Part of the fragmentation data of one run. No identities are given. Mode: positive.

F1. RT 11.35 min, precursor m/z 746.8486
226.9512 5
381.3309 3
634.8616 4
693.3466 8
709.3782 100
710.3828 32
711.3742 19
746.8444 5

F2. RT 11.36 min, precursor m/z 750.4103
693.3427 6
709.3774 100
710.3805 41
711.3772 54
712.3777 24
713.3834 10
747.8403 3
750.4113 4

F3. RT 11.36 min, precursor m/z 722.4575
148.0689 9
158.9621 17
175.9552 10
184.8863 14
216.9221 10
226.9537 31
309.1884 8
362.9295 8
420.8783 13
421.1577 9
430.9086 11
431.9219 8
443.2430 8
444.2282 25
446.2222 29
446.9885 8
466.4814 12
498.9183 8
565.3389 10
567.4988 11
583.8926 9
686.4850 13
718.4275 8
718.8083 9
719.8066 12
720.4988 12
720.8065 9
722.4484 100

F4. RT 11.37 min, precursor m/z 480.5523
135.0483 7
217.0453 7
230.2534 7
240.1487 6
242.2784 6
254.2794 12
256.3019 6
367.9018 8
389.3824 6
441.2950 6
441.3301 8
441.4472 6
475.7606 5
478.4951 7
480.5458 100

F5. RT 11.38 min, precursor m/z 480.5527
95.0724 31
227.0072 45
227.2597 36
235.1867 35
254.8244 31
300.9789 31
413.1913 28
440.2442 27
441.4091 100
442.4104 45
443.0973 27
447.1752 31

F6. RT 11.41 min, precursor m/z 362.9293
108.1047 4
159.0054 58
160.0112 7
195.1410 3
227.0100 100
229.0146 3
322.0059 3
325.0169 3
328.3376 3
360.3223 4
361.3383 5

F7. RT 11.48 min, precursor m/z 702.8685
158.9632 36
200.9526 9
226.9526 100
227.9549 14
279.2000 10
305.0736 9
345.1580 16
346.1657 23
348.1019 12
362.9284 25
392.2328 15
421.1977 9
426.2862 9
430.9129 99
430.9836 9
431.9128 16
448.2611 59
449.2621 20
450.2635 14
451.2774 10
494.5894 10
498.9005 16
566.8889 23
567.8968 11
634.8726 20
699.2668 9
700.7465 13
702.8722 10

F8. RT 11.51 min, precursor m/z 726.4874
182.8930 7
214.0836 5
226.9512 10
227.2027 6
252.8779 9
284.8282 5
287.1777 5
307.2232 7
321.8677 5
390.9339 5
420.8780 6
430.9155 5
442.2910 5
458.9450 6
498.8948 6
524.8268 8
592.8013 6
617.4732 6
660.8090 5
670.4241 11
685.4334 10
686.4348 16
690.5408 5
723.3922 6
724.3917 6
724.4583 11
724.5025 5
726.4829 100

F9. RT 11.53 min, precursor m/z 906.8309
123.1172 10
158.9656 14
226.9499 100
362.9262 21
430.9145 13
459.2149 11
494.5535 14
498.8963 13
505.2301 10
519.2384 16
520.2459 16
521.2543 13
566.8923 12
575.2748 13
576.2664 19
593.2924 10
606.2840 14
607.2531 14
607.2875 20
634.8790 26
636.8884 12
661.3097 19
702.8622 19
770.8574 22
781.8973 10
891.0302 10
903.5665 31
904.5723 22

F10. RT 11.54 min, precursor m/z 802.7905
158.9652 23
187.0070 8
226.9516 100
279.1906 10
298.1888 9
325.2292 9
362.9286 15
379.9228 9
430.9144 21
467.0172 9
498.9037 32
522.5838 12
545.4086 17
546.2909 19
549.2874 8
556.8654 8
562.6196 12
566.8893 27
620.3892 9
636.8865 12
647.7568 8
669.1912 8
702.8758 8
712.2832 8
734.6690 17
767.4833 8
800.4774 8
800.5623 11

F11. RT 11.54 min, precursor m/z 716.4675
106.9671 6
107.9719 5
158.9641 6
226.9505 11
227.9538 4
236.0471 4
243.9422 5
253.1015 4
362.9253 7
363.9330 4
383.9525 4
393.8353 4
396.2523 4
424.3275 4
432.9146 4
446.8876 7
447.9165 4
460.2251 4
463.2169 4
464.1099 4
498.8767 4
515.8898 4
567.4927 4
582.8672 4
651.3633 5
702.4374 4
713.4151 4
716.4630 100

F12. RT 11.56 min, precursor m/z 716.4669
158.9652 2
226.9516 7
310.9980 1
379.9149 1
424.2473 2
430.9167 2
432.2261 4
435.2192 1
446.8871 2
447.8976 4
453.2438 1
460.2135 2
463.2303 1
509.1930 1
515.8862 1
540.6813 1
543.2993 1
556.9300 1
574.1439 1
629.9575 1
648.3177 1
650.3160 1
657.8852 1
687.4514 1
707.9485 1
713.5823 1
713.6937 2
716.4633 100

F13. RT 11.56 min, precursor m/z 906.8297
158.9651 23
226.9522 100
227.9497 15
294.9471 16
362.9252 61
430.9152 32
430.9560 12
460.2323 14
473.2261 12
494.5703 23
498.8899 18
515.2444 13
519.2339 16
520.2395 18
537.2257 13
566.8876 20
566.9306 12
575.2703 15
576.2659 25
634.8820 23
635.8710 12
661.3039 18
662.3067 14
702.8625 38
770.8521 43
885.5590 13
903.5623 42
904.5671 47

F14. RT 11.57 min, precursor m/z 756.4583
184.9005 3
226.9496 8
231.0583 4
270.9730 3
273.1166 3
320.8678 3
363.9246 3
407.3180 3
458.8969 4
478.9629 4
488.8868 4
656.2985 4
695.3398 8
696.3514 8
697.3507 5
698.9482 4
711.3802 100
711.5663 4
712.3844 95
713.3821 26
714.3293 4
714.3794 10
714.4444 4
716.4114 4
740.0681 3
752.4254 3
754.5167 3
756.4569 7

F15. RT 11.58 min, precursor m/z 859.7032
195.0743 5
210.1202 4
226.9490 19
240.0638 7
377.2609 4
430.9145 6
449.2891 8
494.5673 11
533.3815 5
539.3343 4
556.8569 5
575.4002 4
589.4459 4
590.9023 5
592.8116 4
604.4875 4
631.4907 4
634.8636 4
645.4933 4
659.5196 4
687.5334 5
720.8900 4
757.5881 11
759.5994 7
770.5875 5
814.7333 4
858.1457 4
859.6994 100

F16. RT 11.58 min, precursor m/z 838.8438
97.0630 7
158.9636 19
186.0223 9
219.2120 8
226.9502 100
291.1989 10
292.1965 14
293.2021 8
294.9400 11
362.9238 33
363.9284 8
388.8412 7
430.9126 22
477.5081 8
498.9063 10
504.8403 8
510.5761 7
556.8584 8
565.4911 8
566.8864 54
583.4222 8
634.8761 19
643.6322 7
702.8629 29
703.8812 9
770.8477 10
771.8532 12
800.3249 8

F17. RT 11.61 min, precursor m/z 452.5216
185.8921 7
226.9481 6
250.0039 7
256.2896 8
381.3086 9
382.2943 14
426.3783 6
448.1685 7
449.3580 13
452.5167 100

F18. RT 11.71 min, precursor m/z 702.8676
158.9631 10
226.9498 57
294.9333 4
345.1681 5
362.9259 26
430.9104 100
431.9119 12
495.5535 4
498.8984 24
566.8912 27
567.8829 4
615.3584 3
634.8707 8
673.4201 3
700.4655 20
702.8608 5

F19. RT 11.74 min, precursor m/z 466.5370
226.9521 24
228.9621 6
270.3165 7
362.9237 5
381.3059 6
426.7299 7
430.9312 7
463.3582 4
464.5106 10
466.5320 100

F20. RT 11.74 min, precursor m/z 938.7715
128.9521 11
149.0146 11
158.9616 40
226.9480 100
317.1936 10
362.9251 28
421.8145 11
430.9071 24
494.5561 15
498.8978 19
522.5907 13
523.6003 31
524.5971 11
532.4855 10
566.8891 15
591.2388 11
634.4476 9
634.8693 29
635.8696 12
642.2419 17
660.7994 9
695.3129 13
702.8655 21
770.8568 10
805.8298 10
817.7781 11
838.8573 20
892.6039 10

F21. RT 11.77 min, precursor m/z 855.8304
146.1189 46
198.0984 41
226.9491 100
227.9542 41
243.9338 43
254.0788 41
333.2325 50
362.9242 48
377.2609 79
446.8877 40
461.3541 64
462.8548 45
501.3419 47
505.3392 41
533.3740 50
566.8917 43
574.5648 42
589.4900 42
644.7964 43
645.5113 47
673.5373 54
687.5346 48
702.8510 42
715.5414 50
745.5968 43
757.5909 76
758.5963 42
772.6298 57

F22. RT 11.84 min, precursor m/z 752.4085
158.9604 5
200.9552 5
226.9487 23
230.9257 5
317.0473 5
331.1314 6
362.9351 7
490.2370 5
507.7714 6
508.5700 6
540.4048 5
616.8152 5
631.4409 6
653.3058 10
671.4586 6
678.7553 7
693.3420 5
709.3797 100
710.3861 49
710.5102 5
711.3781 56
712.3825 19
713.3845 10
748.8610 5
749.5026 6
750.4997 6
750.5365 8
750.8347 6

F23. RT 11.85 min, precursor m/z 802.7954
158.9642 17
167.1047 8
226.9515 100
256.9602 8
262.0129 8
277.1283 12
292.9672 9
326.1738 10
362.9350 16
376.2463 10
427.0459 9
430.9156 24
456.8409 13
498.9030 29
522.5975 9
525.2307 9
560.8271 10
566.8926 21
568.8780 8
606.2432 9
670.6078 8
709.3806 14
733.5058 9
738.4788 8
756.9005 8
770.8405 8
781.3354 10
798.7051 9

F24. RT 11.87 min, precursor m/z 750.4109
150.1209 6
211.0424 7
218.9183 6
226.9546 22
287.1673 8
320.8613 7
338.9822 8
362.9264 11
366.9082 8
388.8506 8
430.9099 7
439.3070 6
483.5352 7
498.8957 10
500.8835 7
538.0938 6
566.8912 11
626.8604 7
695.3580 10
696.3684 7
709.3843 100
709.6138 8
710.3825 41
711.3793 67
712.3877 25
746.8406 24
747.5858 9
747.8421 13

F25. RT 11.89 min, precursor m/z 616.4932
90.9773 7
108.0835 7
112.1118 8
140.1087 21
141.1058 9
158.1169 48
158.9623 9
159.1208 12
159.1384 15
174.9305 7
180.0986 11
181.1740 8
226.9529 14
263.1639 7
312.9810 7
338.2662 17
340.2766 7
360.2537 79
361.0034 8
361.2504 37
362.9343 12
378.2581 11
379.9261 7
498.9249 9
598.6215 9
613.5132 7
614.8781 7
616.4918 100

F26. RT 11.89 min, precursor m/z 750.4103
146.1143 8
158.9652 7
226.9498 17
294.9322 10
298.9208 6
352.8589 6
352.9187 10
362.9276 12
374.1023 7
388.8619 6
418.9078 6
420.8450 7
447.9099 7
451.3351 7
465.2633 7
495.5632 7
498.3293 7
695.3594 10
709.3757 100
709.9680 7
710.3880 52
711.3843 62
712.3805 9
713.3807 10
746.8529 17
747.8489 11
748.8521 11
750.4072 9

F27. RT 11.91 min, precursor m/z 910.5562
135.0025 13
158.9621 32
226.9511 100
227.9586 17
270.9730 10
294.9417 10
337.9233 16
362.9254 26
430.9101 9
437.1653 10
458.9479 11
494.5706 12
498.9019 13
540.2416 10
566.8897 25
581.2188 19
608.9008 9
613.2325 10
631.2551 10
634.8768 16
635.8702 15
702.8639 11
702.9318 11
770.8369 13
796.7469 11
906.5784 15
907.5238 14
910.5547 21

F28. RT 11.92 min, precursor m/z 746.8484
90.9753 12
226.9524 22
284.1560 10
329.2428 8
347.1913 8
362.9191 10
382.2959 9
387.2110 9
430.9116 8
431.9286 10
432.9177 8
481.3221 12
494.5590 16
495.5840 9
554.8276 9
566.8846 9
570.3635 8
621.4739 9
694.3595 9
709.3810 100
710.3808 26
711.3871 12
715.9195 9
726.6474 10
743.7194 10
744.5048 23
744.8271 18
746.8375 52

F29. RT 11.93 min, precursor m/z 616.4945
140.1077 9
158.1177 15
180.1003 3
226.9521 3
338.2706 14
360.2508 75
361.2527 26
362.2567 3
616.4914 100

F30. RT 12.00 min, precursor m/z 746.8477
113.1337 9
136.9517 6
137.0985 6
158.9625 13
226.9480 14
228.9569 6
249.1768 6
269.8759 8
277.1469 7
362.9221 7
430.9167 9
432.2255 7
490.8519 6
494.5807 7
495.5673 6
600.5058 8
604.1498 7
664.4496 7
707.3328 8
709.3776 100
710.3850 24
711.3765 14
738.0969 6
742.6567 7
744.2088 8
744.4851 22
744.8275 11
746.8378 19

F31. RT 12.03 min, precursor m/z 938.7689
80.9700 7
146.1192 8
226.9514 100
294.9312 8
320.2160 8
362.9287 34
364.1225 9
430.9106 12
440.2416 8
454.2957 8
474.2446 8
498.9044 8
504.3591 7
520.2144 8
522.5904 10
559.2298 8
566.8865 12
579.3066 7
613.2360 7
620.3143 8
629.2229 13
634.8787 13
663.3159 15
686.5288 8
687.7966 9
770.8627 12
867.6051 8
936.8264 13

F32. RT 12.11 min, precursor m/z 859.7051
158.9627 8
181.0418 8
226.9487 13
239.2371 6
240.0609 8
253.0668 9
291.1865 7
309.1982 8
377.2605 23
430.9144 16
436.2744 7
449.2878 18
450.2930 11
461.3625 14
462.3652 10
498.9017 8
534.3795 10
551.5027 8
575.4288 8
589.4384 8
617.4777 6
645.5052 20
646.4936 12
659.5203 8
715.5920 14
757.5928 10
771.6271 7
859.6996 100

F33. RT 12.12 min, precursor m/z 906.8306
158.9630 28
226.9509 74
362.9246 43
430.9135 29
459.2374 14
460.2305 16
506.2325 21
522.2575 15
537.2216 18
547.2658 20
548.2682 25
556.2456 19
575.2640 44
576.2677 45
581.2192 29
582.2114 25
587.2656 14
613.2380 23
631.2518 100
631.3241 16
632.2547 37
634.8748 42
662.3064 21
702.8602 23
703.8876 24
770.8568 18
903.5600 71
904.5616 24

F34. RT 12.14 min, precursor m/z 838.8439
148.9372 7
158.9619 15
177.1347 10
226.9501 100
227.9502 5
270.9753 6
291.1865 5
293.2108 5
294.9337 10
310.9161 6
321.8692 7
324.8828 6
333.1680 5
362.9300 23
430.9137 19
452.5263 5
480.2163 7
498.8909 6
550.3202 5
566.8842 21
567.8841 11
568.8854 5
585.4423 6
634.8809 16
702.8668 42
703.8557 7
704.8461 5
816.3633 5

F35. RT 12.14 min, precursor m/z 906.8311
158.9654 22
226.9499 100
294.9353 14
350.2228 11
362.9267 20
430.9146 24
498.9011 15
538.2247 12
548.2788 12
556.2432 22
566.8795 13
572.2421 12
575.2643 12
576.2675 17
581.2102 17
582.2208 13
587.2606 11
588.2681 10
613.2435 10
631.2488 74
632.2576 36
634.8746 33
661.3021 29
702.8563 22
770.8465 27
838.8319 12
903.5619 48
904.5623 23

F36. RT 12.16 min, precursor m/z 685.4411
685.4360 100

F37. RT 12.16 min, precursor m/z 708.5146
226.9532 14
267.7419 5
301.1920 5
303.1779 5
353.2644 5
383.1489 6
430.9094 5
439.2060 13
439.4304 5
440.2040 12
466.5400 6
494.2754 5
494.5719 5
495.2637 100
496.2688 31
551.3249 41
551.4189 6
552.3311 36
553.3345 6
554.3356 5
607.3857 23
608.4024 7
663.4492 58
664.4594 28
665.4565 9
695.2211 6
705.4742 11
708.5109 55

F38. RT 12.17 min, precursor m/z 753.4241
158.9623 5
226.9536 4
242.9329 6
362.9250 7
400.9674 5
404.9226 5
419.7544 5
480.8890 4
500.2848 6
641.5032 4
660.8019 5
669.9094 7
685.4318 100
685.9635 5
686.4351 48
687.4376 26
693.3459 10
709.3777 16
710.3734 14
711.3763 28
712.3765 5
713.3739 9
727.4510 4
746.3661 4
750.4824 4
751.4144 4
751.5187 5
753.4223 12

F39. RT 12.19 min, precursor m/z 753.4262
226.9508 3
366.9076 3
423.7898 3
430.9165 7
500.6957 3
685.4361 100
686.4371 42
687.4421 13
709.3834 10
710.3835 6
711.3798 13
753.4231 9

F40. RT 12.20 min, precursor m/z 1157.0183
226.9508 10
362.9200 7
494.5663 100
495.5697 36
496.5666 13
498.8981 8
686.4472 3
702.8583 3
1157.0127 6

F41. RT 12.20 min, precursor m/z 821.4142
157.0939 6
157.1186 6
158.9602 5
159.1158 5
161.1130 7
162.1073 5
163.1225 6
226.9519 11
269.0925 6
298.9207 5
363.9286 7
405.8333 5
430.9204 6
488.8709 6
515.8889 7
516.8794 5
566.8802 5
567.4395 7
591.4167 6
618.7484 6
669.9986 7
685.3293 5
685.4344 100
686.4408 29
687.4427 15
704.4417 5
754.4097 8
819.6204 5

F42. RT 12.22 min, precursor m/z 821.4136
158.9595 13
161.1089 8
162.1351 8
163.1250 9
175.9533 7
216.9171 7
218.9268 7
226.9512 20
268.9586 7
291.1842 8
312.3262 8
407.3141 9
417.9794 7
420.8163 7
430.9084 7
431.8997 8
502.3715 9
524.8511 7
591.4989 8
665.6318 8
685.1886 7
685.4362 100
686.4406 82
687.4457 18
689.4620 8
728.5213 7
753.4490 8
818.5035 7

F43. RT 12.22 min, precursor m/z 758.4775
94.0714 7
95.0619 5
119.0067 5
146.0565 6
158.9626 6
216.9266 8
226.9513 5
286.8970 5
290.2239 6
320.8607 6
487.9516 5
524.8511 6
568.4877 6
662.5646 5
663.4637 7
664.4504 5
685.4402 8
686.4376 10
687.4443 18
688.4504 9
690.6384 5
698.4540 12
699.4473 12
701.4746 9
704.0248 5
713.3855 6
753.0271 5
758.4734 100

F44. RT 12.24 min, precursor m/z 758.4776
226.9520 10
263.1284 3
290.2104 3
294.9288 2
362.9243 3
430.7797 3
430.9101 3
431.7739 2
460.2223 2
488.9001 3
498.8492 3
502.2368 4
540.8734 3
556.8551 3
654.9636 2
663.4539 4
664.4562 3
685.4335 6
685.5066 2
686.4452 12
687.4413 4
688.4272 3
698.4494 5
699.4648 4
700.4530 7
701.4552 3
702.8656 2
758.4734 100

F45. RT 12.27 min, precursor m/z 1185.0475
145.0983 9
226.9536 14
227.9525 7
256.9594 7
294.9284 9
349.2487 7
354.8802 8
437.1393 7
498.8998 7
522.5961 100
523.4691 7
523.5975 49
524.6013 11
566.8974 18
641.1411 7
656.4561 9
685.4285 8
702.8680 7
734.8033 7
770.8527 12
779.8261 8
916.7632 7
1001.5405 9
1008.8160 9
1018.9750 7
1168.2300 7
1179.2832 7
1185.0394 16

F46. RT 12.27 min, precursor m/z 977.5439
218.9295 13
226.9525 100
242.2513 10
294.9412 21
295.9376 15
301.1751 15
321.1528 11
362.9256 34
430.9134 24
431.9237 15
438.1552 11
466.5259 26
467.5363 21
494.5624 100
495.5694 44
496.5708 11
502.4925 24
503.5037 19
566.8890 22
593.2203 11
612.8850 12
631.2723 33
634.8687 12
702.8606 46
786.7332 13
839.8342 15
871.5031 11
909.5417 11

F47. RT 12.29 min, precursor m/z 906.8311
158.9634 8
226.9502 35
294.9391 10
362.9283 17
430.9112 63
431.9069 8
432.9288 9
498.8964 13
520.2518 9
537.2297 9
566.8818 9
575.2660 11
576.3055 9
594.2773 7
606.2757 8
607.2858 13
627.2180 9
631.2538 100
631.3149 8
632.2585 31
634.8721 15
661.3138 13
702.8633 10
754.7046 8
770.8478 23
903.5599 25
904.5606 19
906.8229 10

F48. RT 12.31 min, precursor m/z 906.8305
226.9517 88
294.9375 51
362.9274 81
430.9137 30
498.9053 26
515.2473 15
534.2232 12
538.2513 13
548.2692 17
555.2307 14
558.2147 13
566.8770 12
575.2666 17
606.2872 15
613.2572 13
626.2828 16
631.2546 100
632.2596 37
636.3115 13
702.8694 15
770.8558 42
771.8553 18
838.8474 24
864.3035 12
886.5823 13
903.5623 30
904.5717 46
906.8257 42

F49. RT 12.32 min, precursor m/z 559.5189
184.8930 7
222.9745 5
249.1435 5
284.9022 7
294.9466 6
352.8889 4
362.9308 7
422.8900 6
446.9747 5
556.5488 5
557.4714 4
557.5548 4
559.5162 100

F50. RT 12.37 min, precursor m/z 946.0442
111.0582 5
158.9574 5
212.0461 5
226.9507 12
300.8192 5
301.1773 6
320.8708 6
404.9269 6
411.2352 5
430.9137 5
466.5334 100
467.5346 44
468.5374 18
471.3395 6
503.2381 6
504.2622 5
559.2142 6
564.2569 5
599.1707 5
621.4781 6
638.9150 5
668.3241 5
683.3027 6
770.8555 5
813.6207 5
874.9641 5
877.8511 5
882.5810 5

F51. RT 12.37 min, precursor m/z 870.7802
146.1285 9
158.9634 16
163.1120 9
216.9285 10
226.7549 9
226.9496 100
227.9567 10
256.9688 10
263.1440 9
292.9184 9
294.9309 9
321.8699 10
336.9467 9
348.2188 10
362.9226 13
377.2570 11
378.9599 10
386.2416 9
430.9143 41
472.9267 9
498.9008 18
566.8936 16
567.8937 9
593.2770 14
801.5959 12
803.6540 9
866.6684 10
867.6204 9

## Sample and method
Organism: Cyanobacteria
MS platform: maXis
Preparation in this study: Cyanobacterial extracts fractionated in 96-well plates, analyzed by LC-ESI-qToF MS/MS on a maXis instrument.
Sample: method: LC-ESI-qToF MS/MS, maXis
Project: Cyanobacteria
Accession: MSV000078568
